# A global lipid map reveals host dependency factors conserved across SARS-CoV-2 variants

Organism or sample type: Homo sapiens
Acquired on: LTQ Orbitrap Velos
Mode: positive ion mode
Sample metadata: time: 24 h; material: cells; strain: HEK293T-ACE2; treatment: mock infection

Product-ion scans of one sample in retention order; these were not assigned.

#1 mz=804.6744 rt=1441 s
m/z: 184.022 185.035 761.521 186.014 786.795 785.820 663.604
rel. int.: 100.0 29.3 14.7 11.8 9.2 3.8 2.3

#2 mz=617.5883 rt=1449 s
m/z: 599.549 264.252 307.300 265.271 250.261 251.247 279.234 587.572 335.366 581.531 600.460 289.243 282.220 134.995 559.516
rel. int.: 100.0 25.3 21.8 20.6 19.0 13.6 13.4 12.1 4.9 3.8 2.8 2.5 2.5 2.1 2.0

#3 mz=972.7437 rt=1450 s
m/z: 954.873 953.839 935.960 912.888 955.743 936.860 736.519 911.814 708.596 937.868 909.323 927.162 871.940 928.470 899.906 894.802 870.023 914.060
rel. int.: 100.0 85.0 20.7 17.2 14.6 13.8 13.6 12.0 11.7 10.9 8.4 7.4 7.3 5.8 5.6 5.4 5.4 5.4

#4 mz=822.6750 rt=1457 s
m/z: 183.991 804.731 779.606
rel. int.: 100.0 5.9 3.1

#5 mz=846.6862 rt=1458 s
m/z: 184.039 185.032 828.772 186.035 827.940 786.757 787.670 829.678
rel. int.: 100.0 26.4 11.1 8.6 7.8 4.3 3.8 2.6

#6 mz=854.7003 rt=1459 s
m/z: 184.019 836.825 713.732 835.853 837.731 712.671 794.855 818.888
rel. int.: 100.0 23.9 21.8 9.5 5.1 4.7 3.0 2.3

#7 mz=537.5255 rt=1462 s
m/z: 281.148 297.365 225.097 263.279 155.106 141.059 169.177 239.153 127.102 99.117 113.139 257.221 183.072 123.114 519.414 137.099 151.194 125.123
rel. int.: 100.0 45.8 43.1 37.3 33.7 26.5 24.7 24.7 23.3 15.1 13.5 13.2 12.4 10.5 9.6 7.0 4.8 4.6

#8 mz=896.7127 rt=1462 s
m/z: 183.986 878.902 877.912 836.657 860.836 504.517 879.933 807.842 835.666 834.895 808.900 522.422 632.526 834.194 614.479 837.766
rel. int.: 100.0 31.7 19.5 8.0 6.0 5.4 5.2 3.5 3.1 2.9 2.8 2.6 2.4 2.1 2.1 2.0

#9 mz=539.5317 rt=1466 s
m/z: 281.138 282.215 226.170 298.287 224.987 141.096 299.256 264.272 283.313 155.169 156.136 142.096 113.137 169.182 297.325 239.222 170.201 240.206
rel. int.: 100.0 75.8 54.8 54.1 47.4 46.4 43.9 39.3 37.7 35.1 32.8 30.7 30.5 30.2 27.6 26.3 22.9 22.1

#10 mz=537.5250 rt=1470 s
m/z: 281.339 297.283 225.225 141.117 155.048 169.122 519.424 113.094 127.158 239.148 280.697 183.118 165.132 257.229 151.118 137.067 123.159 489.378
rel. int.: 100.0 72.8 40.3 35.6 31.0 27.1 22.4 21.6 20.2 19.7 19.2 12.9 10.5 9.3 8.3 7.2 6.4 5.9

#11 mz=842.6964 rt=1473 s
m/z: 184.052 824.849 823.817 782.861
rel. int.: 100.0 18.0 7.9 2.6

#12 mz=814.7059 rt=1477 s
m/z: 796.785 634.880 634.017 795.222 184.033 772.768 754.846 755.961 723.260 449.452 800.015 753.018 685.781 727.164 654.525 688.418 797.574 673.689
rel. int.: 100.0 13.1 10.5 8.8 6.7 6.6 4.8 4.3 3.8 3.4 3.3 3.3 3.1 3.0 2.6 2.4 2.3 2.2

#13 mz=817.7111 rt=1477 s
m/z: 184.022 799.666 185.021 186.049 676.711 757.785
rel. int.: 100.0 25.9 22.1 6.5 3.9 2.1

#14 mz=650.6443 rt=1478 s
m/z: 632.577 594.363 633.541 614.599 538.348 593.498 615.518 604.544 520.444 594.994 574.645 576.549 588.510
rel. int.: 100.0 33.5 9.6 7.5 7.1 6.3 4.5 3.5 2.7 2.6 2.4 2.3 2.2

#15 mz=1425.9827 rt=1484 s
m/z: 847.427 1407.271 1408.270 833.518 565.129 579.247 819.431 1365.350 1389.688 876.747 848.479 593.389 861.772 1347.604 851.600 850.921 1190.437 409.277
rel. int.: 100.0 83.6 70.0 64.0 52.0 44.0 40.8 36.8 34.1 32.9 25.6 20.1 19.6 19.5 19.3 18.6 18.3 17.8

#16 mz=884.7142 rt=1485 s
m/z: 184.007 866.848 865.861 824.913 848.915 823.879 620.503 838.924 796.001 867.775 822.780
rel. int.: 100.0 40.0 25.4 5.5 5.2 3.2 2.9 2.3 2.1 2.1 2.0

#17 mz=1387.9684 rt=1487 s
m/z: 1370.119 1327.342 1352.222 1300.376 1369.289 1351.114 1255.027 765.525 793.863 1066.990 1328.082 1257.861 1368.033 1370.834 1207.983 422.236 575.546 1371.546
rel. int.: 100.0 54.4 36.6 32.2 28.6 24.6 23.5 22.5 19.9 18.2 18.2 17.0 15.6 15.4 14.6 14.2 13.9 13.5

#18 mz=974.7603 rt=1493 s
m/z: 956.940 955.950 958.044 914.962 938.900 939.892 937.789 913.837 898.882 738.568 911.327 928.938 896.880 916.516 764.618 927.866 930.937 920.985
rel. int.: 100.0 78.1 35.4 24.5 20.0 18.6 16.2 13.2 11.0 9.9 9.0 7.8 7.3 7.1 6.8 6.8 5.9 5.7

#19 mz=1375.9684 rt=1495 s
m/z: 1358.208 1301.700 1357.382 1340.326 1315.136 1318.449 1302.328 1056.072 1331.070 999.835 773.423 879.701 851.734 1235.909 1359.194 1332.413 1356.337 769.947
rel. int.: 100.0 65.0 61.8 45.4 40.2 37.6 27.7 26.0 23.0 20.6 20.4 20.1 17.1 17.1 16.7 16.4 14.0 13.6

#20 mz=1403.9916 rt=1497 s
m/z: 1385.971 1315.419 1385.055 731.547 576.803 1255.261 1343.344 1344.119 855.511 1274.127 355.151 717.838 846.772 1306.229 1327.632 1367.381 1093.780 741.763
rel. int.: 100.0 25.9 24.6 21.6 17.9 17.7 16.5 16.1 14.7 14.4 13.8 11.6 11.3 11.0 10.9 10.7 9.9 9.6

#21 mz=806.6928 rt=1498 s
m/z: 184.018 185.012 185.988 788.697
rel. int.: 100.0 27.1 10.3 5.0

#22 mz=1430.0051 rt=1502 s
m/z: 1412.905 1412.158 1411.073 870.631 1335.286 1267.090 1080.629 1277.285 990.882 604.020 1393.967 1369.695 1146.675 1044.020 1223.048 398.824 1316.820 992.824
rel. int.: 100.0 78.8 52.8 50.2 48.1 35.7 34.3 31.4 28.8 28.7 27.6 25.6 24.7 24.4 23.3 22.5 22.4 21.9

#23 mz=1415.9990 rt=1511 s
m/z: 1398.361 1397.381 1347.388 1379.877 967.141 943.715 1353.492 1111.354 1094.184 566.744 796.264 1169.158 564.688 1193.650 985.995 1355.302 840.769 1147.651
rel. int.: 100.0 77.4 36.8 35.4 34.1 31.7 26.8 26.2 22.2 22.2 21.4 21.0 20.5 20.3 20.2 20.2 20.1 19.7

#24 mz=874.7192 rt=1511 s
m/z: 184.044 185.110 856.863 855.876 186.087 609.476 711.846 814.904
rel. int.: 100.0 18.1 9.2 8.4 5.7 3.3 2.3 2.1

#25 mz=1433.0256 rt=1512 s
m/z: 1415.320 1372.267 1413.840 1414.492 1096.948 1151.361 499.595 1249.033 488.542 992.051 616.823 1382.584 1095.098 1103.357 1164.112 857.640 1272.350 385.055
rel. int.: 100.0 71.2 30.9 30.6 26.1 25.7 24.6 23.8 22.2 19.1 18.7 18.3 16.9 16.2 14.8 14.0 14.0 13.3

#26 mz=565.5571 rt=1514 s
m/z: 309.205 253.164 291.362 297.321 183.177 169.171 155.093 239.151 127.130 141.059 547.575 197.173 211.140 257.211 546.887 281.188 123.144 151.025
rel. int.: 100.0 65.8 58.1 48.2 41.4 36.1 32.3 30.5 29.0 27.0 22.8 21.6 15.1 9.9 9.7 9.3 9.1 8.9

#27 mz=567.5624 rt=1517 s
m/z: 310.281 309.241 253.116 169.074 297.274 292.317 254.287 298.291 141.063 291.337 127.083 155.172 183.083 239.123 170.165 197.191 240.300 281.127
rel. int.: 100.0 64.5 53.7 46.5 46.1 45.0 45.0 36.9 35.7 35.5 35.2 31.5 27.2 22.0 20.2 19.7 18.6 18.2

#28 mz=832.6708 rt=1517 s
m/z: 184.074 691.654 185.078 186.079 125.000 690.650 689.644 109.102 104.107
rel. int.: 100.0 19.8 17.4 6.4 3.0 2.9 2.8 2.2 2.0

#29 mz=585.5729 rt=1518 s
m/z: 567.613 566.854 568.506 314.251 315.377 525.579 549.368 313.241 498.404 458.772 557.709 311.278 486.513 474.469 507.501 429.491 395.303 163.141
rel. int.: 100.0 27.5 18.0 7.6 6.7 6.5 6.5 5.2 4.0 4.0 3.9 3.9 3.3 2.9 2.9 2.8 2.8 2.7

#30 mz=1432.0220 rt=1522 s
m/z: 1413.812 1371.867 1414.551 1387.434 960.890 1385.638 1368.988 1300.231 1326.322 1257.079 1263.080 1415.625 934.073 794.524 1234.230 1345.009 551.550 1397.318
rel. int.: 100.0 34.5 19.6 15.7 15.3 15.1 14.2 13.8 13.0 13.0 12.8 12.3 12.2 11.7 11.2 10.6 9.9 9.7

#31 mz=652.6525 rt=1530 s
m/z: 634.559 635.530 616.623 596.639 590.062 592.491 476.471 624.682 594.627 400.233 608.526 434.341 620.362 540.204
rel. int.: 100.0 11.9 8.2 4.8 4.5 3.1 2.5 2.4 2.3 2.3 2.2 2.1 2.1 2.0

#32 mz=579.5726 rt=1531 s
m/z: 561.476 265.232 560.530 266.252 239.202 240.252 309.320 519.543 543.506 253.139 562.424 322.305 169.207 321.309 291.339 323.347 155.049 137.131
rel. int.: 100.0 46.8 42.0 37.8 30.8 27.0 25.4 21.0 17.9 17.0 16.9 16.8 16.8 14.5 12.7 11.9 11.4 10.8

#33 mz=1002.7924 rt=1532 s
m/z: 984.873 984.018 985.947 738.713 942.958 965.804 966.949 983.295 968.068 942.024 504.391 921.961 927.909 928.949 825.981 957.928 819.718 957.096
rel. int.: 100.0 87.4 33.5 19.9 19.5 17.6 17.1 15.9 14.8 11.8 8.6 7.7 7.6 7.6 7.5 6.6 6.5 6.4

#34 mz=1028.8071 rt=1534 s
m/z: 1011.011 764.644 1009.940 504.431 1011.959 969.079 992.656 746.564 982.387 966.134 845.798 941.071 939.929 971.266 993.705 967.911 967.020 855.975
rel. int.: 100.0 47.5 40.3 27.4 25.0 20.2 16.2 12.1 9.5 9.2 8.6 7.9 7.9 7.8 7.7 7.5 7.3 7.2

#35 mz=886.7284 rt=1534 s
m/z: 183.985 868.851 867.839 826.820 869.773 850.827 840.914 825.915 798.927 839.886 851.827 827.832 797.875 604.512 824.037 504.439 854.866 849.719
rel. int.: 100.0 51.7 43.1 7.6 6.4 6.1 4.8 3.7 3.2 3.0 2.6 2.6 2.3 2.2 2.2 2.2 2.1 2.1

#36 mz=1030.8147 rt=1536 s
m/z: 1012.932 1011.947 970.151 971.090 1013.889 994.998 986.974 993.926 968.182 984.825 766.518 988.208 856.109 815.228 802.825 505.333 765.427 884.058
rel. int.: 100.0 86.6 29.1 21.4 18.7 18.3 11.0 10.8 10.6 10.4 10.1 9.4 9.3 9.2 9.0 8.7 8.4 8.3

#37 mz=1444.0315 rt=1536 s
m/z: 1425.307 1426.426 589.638 1408.301 851.113 866.739 1424.391 1134.150 1427.182 765.961 1407.676 1383.552 893.551 853.590 1367.590 1303.163 797.793 1217.199
rel. int.: 100.0 46.8 23.0 21.4 20.7 18.2 17.1 16.4 16.0 13.5 13.5 13.3 13.0 12.2 11.4 10.9 10.9 10.4

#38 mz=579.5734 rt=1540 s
m/z: 561.495 560.557 267.277 266.249 265.224 579.567 239.107 519.450 323.352 543.514 169.219 305.264 309.222 562.412 155.152 322.300 183.168 504.504
rel. int.: 100.0 41.7 29.5 29.5 27.9 26.3 25.1 22.5 20.3 20.1 15.1 14.3 13.5 13.0 12.5 11.2 10.6 10.1

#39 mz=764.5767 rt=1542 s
m/z: 746.676 747.704 745.836 729.711 728.641 704.630 623.579 703.863 701.659 688.429 632.644 579.746 184.044 705.778 702.833 665.785 690.652 692.829
rel. int.: 100.0 47.0 46.0 29.5 19.6 14.9 9.5 7.5 6.5 6.4 5.5 5.2 5.1 5.0 5.0 4.8 4.7 4.6

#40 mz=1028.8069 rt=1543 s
m/z: 1010.954 1009.955 992.952 764.594 968.971 504.402 954.675 968.343 480.478 967.421 1012.031 984.035 993.868 984.852 927.861 998.755 940.957 950.813
rel. int.: 100.0 52.7 20.2 14.1 14.0 11.1 10.8 10.6 9.5 8.9 8.9 8.4 8.1 7.0 6.7 6.3 6.1 6.0

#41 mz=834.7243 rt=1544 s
m/z: 183.994 185.003 185.995 816.698 815.856
rel. int.: 100.0 22.4 9.8 8.1 3.5

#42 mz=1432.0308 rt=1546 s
m/z: 1414.358 1413.420 853.725 1396.348 854.620 1372.227 1344.038 1388.117 851.616 1401.022 880.802 852.762 1395.739 1287.779 1370.365 883.840 834.496 826.047
rel. int.: 100.0 60.8 48.3 40.8 35.7 27.0 22.2 21.7 20.2 20.1 19.7 17.7 17.0 16.3 15.1 14.7 13.1 12.8

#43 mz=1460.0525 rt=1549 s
m/z: 1441.421 1442.310 1295.981 1413.234 883.720 1440.454 1400.346 1088.763 1363.996 1423.515 850.246 1169.091 865.657 1137.141 880.617 440.296 1399.383 1338.431
rel. int.: 100.0 81.2 42.5 38.3 32.0 27.3 25.1 21.5 19.0 18.4 17.8 15.7 15.4 15.2 15.1 14.7 13.5 13.2

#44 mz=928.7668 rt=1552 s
m/z: 910.887 909.941 867.978 663.636 892.924 911.731 891.984 839.829 868.919 866.059 867.073 870.362 881.910 886.987 797.006 885.959 662.541 841.000
rel. int.: 100.0 89.9 19.4 16.6 16.1 14.4 10.7 9.9 9.8 6.7 6.4 5.9 5.5 4.8 4.4 4.3 4.2 3.5

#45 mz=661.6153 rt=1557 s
m/z: 349.338 643.591 405.401 331.404 605.390 239.124 377.376 642.656 587.793 625.606 433.347 644.617 604.767 387.453 321.332 601.629 615.561 221.117
rel. int.: 100.0 42.4 33.2 24.7 22.5 17.6 16.1 9.7 7.5 6.7 6.2 5.6 5.4 4.6 4.4 4.3 4.1 3.8

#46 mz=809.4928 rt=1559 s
m/z: 435.366 791.771 790.819 340.015 792.574 750.779 751.624 416.894 780.715 781.908 749.775 752.886 748.605 585.708 772.976 195.073 773.769 735.575
rel. int.: 100.0 41.1 27.4 20.9 12.7 7.4 5.6 4.9 4.8 4.4 4.2 3.6 3.2 3.1 3.0 3.0 2.8 2.7

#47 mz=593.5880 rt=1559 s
m/z: 575.518 281.105 574.502 337.281 225.239 353.394 169.154 141.088 557.504 297.330 319.357 263.252 183.189 537.358 533.302 211.257 239.189 113.121
rel. int.: 100.0 81.9 38.6 36.2 33.1 29.1 26.2 24.2 23.7 22.0 20.9 20.9 19.5 18.0 16.7 16.3 14.9 14.2

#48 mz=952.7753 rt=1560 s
m/z: 934.924 933.923 892.954 916.909 935.999 894.948 892.091 906.676 915.978 864.060 716.652 907.726 865.073 890.952 893.818 852.945 769.799 840.667
rel. int.: 100.0 70.4 11.9 11.6 10.5 7.6 7.4 7.0 6.6 5.9 5.2 5.1 4.6 4.6 4.4 4.3 4.2 3.7

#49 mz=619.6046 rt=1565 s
m/z: 368.437 268.307 601.572 369.440 281.199 600.681 363.394 559.503 602.569 583.714 321.371 531.544 345.392 573.503 561.467 225.261 169.156 379.366
rel. int.: 100.0 55.4 52.1 46.0 11.0 10.3 7.7 6.9 6.4 6.4 5.5 5.2 4.7 4.7 4.6 4.1 3.9 3.7

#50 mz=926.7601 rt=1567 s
m/z: 908.895 907.919 866.762 909.942 865.856 867.801 890.974 880.949 889.929 883.008 869.008 837.871 851.925 863.977 884.098 884.929 864.974 879.991
rel. int.: 100.0 87.1 17.8 9.2 9.0 8.5 8.0 7.3 7.0 6.0 6.0 5.1 4.7 4.6 4.4 4.2 3.9 3.8

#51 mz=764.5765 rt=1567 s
m/z: 493.424 746.663 521.502 547.484 747.727 519.463 745.775 465.514 704.608 729.625 728.713 575.651 703.517 701.722 706.695 727.872 495.499 718.744
rel. int.: 100.0 58.3 49.0 48.4 40.9 34.7 32.0 24.2 16.3 11.6 11.6 10.1 6.5 5.9 5.8 5.5 5.1 4.4

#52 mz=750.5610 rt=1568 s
m/z: 732.649 731.714 733.765 690.705 715.724 663.673 714.674 689.902 687.730 364.248 662.737 519.599 184.073 672.858 390.303 705.512 713.781 704.587
rel. int.: 100.0 59.1 30.4 19.5 19.2 17.1 14.5 14.1 10.8 8.7 7.5 6.4 6.3 6.2 6.2 5.9 5.6 5.5

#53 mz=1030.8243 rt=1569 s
m/z: 1012.946 1012.030 766.595 995.293 1013.901 970.976 994.340 748.613 504.373 943.053 996.114 972.546 986.023 913.096 970.043 977.057 896.452 984.945
rel. int.: 100.0 78.5 29.7 21.8 21.0 18.5 15.9 15.7 10.2 10.0 9.9 8.6 8.4 7.6 7.2 6.4 6.1 5.8

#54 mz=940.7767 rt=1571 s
m/z: 922.910 921.936 880.868 904.896 880.052 924.028 903.925 894.891 878.976 897.974 881.906 921.249 882.926 851.914 852.820 899.035 893.984 877.815
rel. int.: 100.0 60.0 14.2 13.6 8.3 7.8 7.5 6.3 6.1 5.8 5.7 5.0 4.8 4.7 4.4 3.9 3.7 3.7

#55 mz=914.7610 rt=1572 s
m/z: 896.912 895.864 854.907 878.888 877.837 853.991 898.056 855.878 184.017 868.846 852.952 869.921 879.832 856.959 826.921 867.923 839.979 840.986
rel. int.: 100.0 66.7 15.1 13.6 9.1 7.7 7.6 6.9 6.5 5.7 4.3 3.9 3.7 3.7 3.5 3.5 3.2 3.1

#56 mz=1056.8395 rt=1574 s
m/z: 1038.955 1037.983 996.919 1020.072 792.696 995.979 1039.938 1021.096 1010.989 969.036 998.997 995.024 994.056 1022.111 1011.931 1013.008 968.007 924.978
rel. int.: 100.0 76.1 29.8 14.8 14.0 13.2 11.1 10.2 8.8 8.3 7.9 7.6 7.6 7.0 5.8 5.7 5.7 5.3

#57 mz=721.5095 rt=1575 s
m/z: 703.641 702.615 661.595 660.964 704.597 685.687 184.045 675.702 665.464 686.815 664.689 658.737 605.555 684.804 659.725 663.019 647.520 591.444
rel. int.: 100.0 64.7 47.7 34.7 19.5 18.3 16.3 11.7 11.7 7.8 6.8 6.5 6.2 5.6 5.5 5.0 5.0 4.6

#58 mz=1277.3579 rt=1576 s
m/z: 1260.196 355.030 429.150 1218.341 341.049 281.048 1259.216 431.126 1261.233 1232.093 430.157 1242.929 356.097 503.100 1242.180 505.127 1190.387 1243.678
rel. int.: 100.0 60.2 33.9 25.5 24.7 22.6 19.2 17.3 16.3 16.1 15.9 14.9 13.3 13.0 12.8 11.7 10.8 10.4

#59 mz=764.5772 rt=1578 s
m/z: 746.681 493.450 745.731 521.446 747.729 549.529 704.474 547.414 519.407 729.761 491.575 467.401 728.600 701.833 495.504 623.461 523.612 577.605
rel. int.: 100.0 78.7 70.6 47.3 35.4 32.4 21.9 17.6 17.4 17.1 15.4 14.9 11.5 10.8 10.0 7.2 6.7 6.7

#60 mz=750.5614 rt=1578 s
m/z: 732.767 731.894 733.653 690.663 689.652 715.577 714.506 663.667 687.853 184.159 713.658 686.792 364.365 390.283 672.679 662.752 707.109 716.525
rel. int.: 100.0 80.9 41.9 28.4 17.2 16.5 14.9 14.4 9.9 9.0 8.7 7.5 6.9 6.5 6.4 6.4 6.2 6.0

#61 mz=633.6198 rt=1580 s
m/z: 615.501 377.366 597.555 359.385 391.361 616.579 573.537 587.615 577.223 545.451 373.422 571.627 193.147 151.133 265.240 405.496 363.372 264.294
rel. int.: 100.0 20.5 15.3 14.4 8.3 8.2 7.9 6.8 6.0 4.5 3.6 3.5 3.4 3.3 3.2 2.9 2.9 2.8

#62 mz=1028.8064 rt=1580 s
m/z: 1010.971 1009.994 968.994 992.964 968.232 991.997 1012.048 984.971 998.897 966.995 941.059 966.119 982.166 718.737 994.027 955.045 856.096 983.060
rel. int.: 100.0 67.0 19.6 17.0 14.7 11.2 11.0 8.0 7.4 6.7 6.5 6.3 5.8 5.7 4.8 4.5 4.1 4.0

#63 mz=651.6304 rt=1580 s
m/z: 633.539 595.322 313.326 634.538 591.452 299.228 594.604 615.604 593.360 531.472 577.493 409.394 539.317 563.258 605.583 549.427
rel. int.: 100.0 20.9 12.1 9.4 7.8 5.6 5.5 5.4 4.1 4.0 3.6 3.4 3.2 2.8 2.7 2.3

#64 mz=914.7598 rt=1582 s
m/z: 896.883 895.924 854.897 878.906 897.919 853.913 868.798 877.976 855.969 184.062 825.922 852.067 852.873 856.981 839.844 840.809 870.900 784.719
rel. int.: 100.0 60.4 13.8 12.5 8.2 7.8 6.6 5.9 5.3 5.2 4.9 4.2 4.2 4.2 3.9 3.7 2.9 2.9

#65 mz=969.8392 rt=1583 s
m/z: 685.576 951.948 950.973 909.897 933.947 953.048 933.013 908.945 924.029 713.675 881.052 881.993 907.935 896.017
rel. int.: 100.0 47.8 31.2 8.5 7.6 5.0 4.3 4.3 2.7 2.6 2.4 2.2 2.1 2.1

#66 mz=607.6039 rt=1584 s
m/z: 551.287 589.485 495.265 590.421 547.508 295.304 297.237 571.501 169.144 549.542 141.166 155.114 333.223 351.417
rel. int.: 100.0 28.8 13.9 4.3 4.3 3.1 2.9 2.9 2.6 2.5 2.3 2.2 2.1 2.0

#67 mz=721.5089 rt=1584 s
m/z: 703.603 661.492 702.638 704.594 184.003 685.632 660.583 675.683 686.633 663.610 659.785 647.029 665.498 662.711 605.594 643.648 633.624 679.610
rel. int.: 100.0 87.7 59.7 19.7 16.6 14.3 13.5 10.9 9.0 7.8 7.5 6.9 6.6 6.1 5.9 5.6 4.8 4.8

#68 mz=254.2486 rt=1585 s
m/z: 236.108 196.231 194.131 155.173 136.894 237.161 168.183 179.110 218.151 219.244 154.183 212.193 169.164 178.206 208.137 195.250 124.079 164.179
rel. int.: 100.0 38.5 32.6 28.7 24.0 22.8 22.2 14.9 14.1 12.1 10.2 9.1 8.5 8.1 7.8 7.4 6.5 5.8

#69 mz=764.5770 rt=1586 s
m/z: 746.667 745.835 747.532 729.627 728.845 704.652 727.900 521.459 493.475 495.576 701.785 689.684 703.981 616.623 676.493 549.610 693.558 718.776
rel. int.: 100.0 64.9 28.0 17.8 17.3 16.5 12.8 11.4 11.1 10.8 8.8 6.8 6.1 6.1 5.5 5.5 5.3 5.0

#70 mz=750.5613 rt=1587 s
m/z: 732.702 731.843 733.631 663.501 714.706 690.498 715.627 522.629 687.687 689.761 691.543 692.630 184.163 540.596 696.694 713.823 662.814 688.740
rel. int.: 100.0 62.6 28.6 17.8 16.8 12.2 11.6 11.4 10.7 10.1 7.7 7.1 6.8 6.4 6.2 6.0 6.0 5.5

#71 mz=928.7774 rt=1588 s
m/z: 910.867 909.919 892.797 911.916 868.929 866.161 672.606 891.847 868.022 840.964 690.645 496.383 882.983 839.789 478.419 854.010 870.129 893.799
rel. int.: 100.0 70.2 14.2 12.0 11.3 9.7 8.7 7.7 7.6 6.8 6.5 5.7 5.2 4.4 4.3 4.2 4.1 4.1

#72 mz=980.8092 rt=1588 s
m/z: 962.934 961.949 920.865 963.879 920.034 935.047 944.777 943.838 921.858 716.552 945.731 919.262 744.723 892.995 922.899 933.889 936.062 891.938
rel. int.: 100.0 84.6 21.3 13.5 9.9 9.6 7.9 7.4 7.3 7.1 6.8 6.6 6.4 6.2 5.1 4.9 4.7 4.6

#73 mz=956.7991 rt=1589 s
m/z: 937.902 938.923 896.060 691.650 939.895 896.923 719.708 692.689 522.499 867.835 895.193 690.956 920.058 910.997 880.960 673.562 868.982 505.397
rel. int.: 100.0 79.4 12.5 11.2 10.6 8.8 8.8 8.3 7.1 7.0 7.0 6.9 6.7 6.7 6.6 6.5 6.4 6.2

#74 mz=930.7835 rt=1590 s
m/z: 911.834 912.882 869.946 870.862 893.829 691.696 913.760 869.074 692.678 719.745 868.080 894.933 841.765 813.687 885.945 856.196 830.687 842.863
rel. int.: 100.0 93.5 23.1 19.0 11.9 10.7 9.7 9.4 8.1 7.6 7.5 6.7 6.3 6.2 6.0 5.5 5.4 5.3
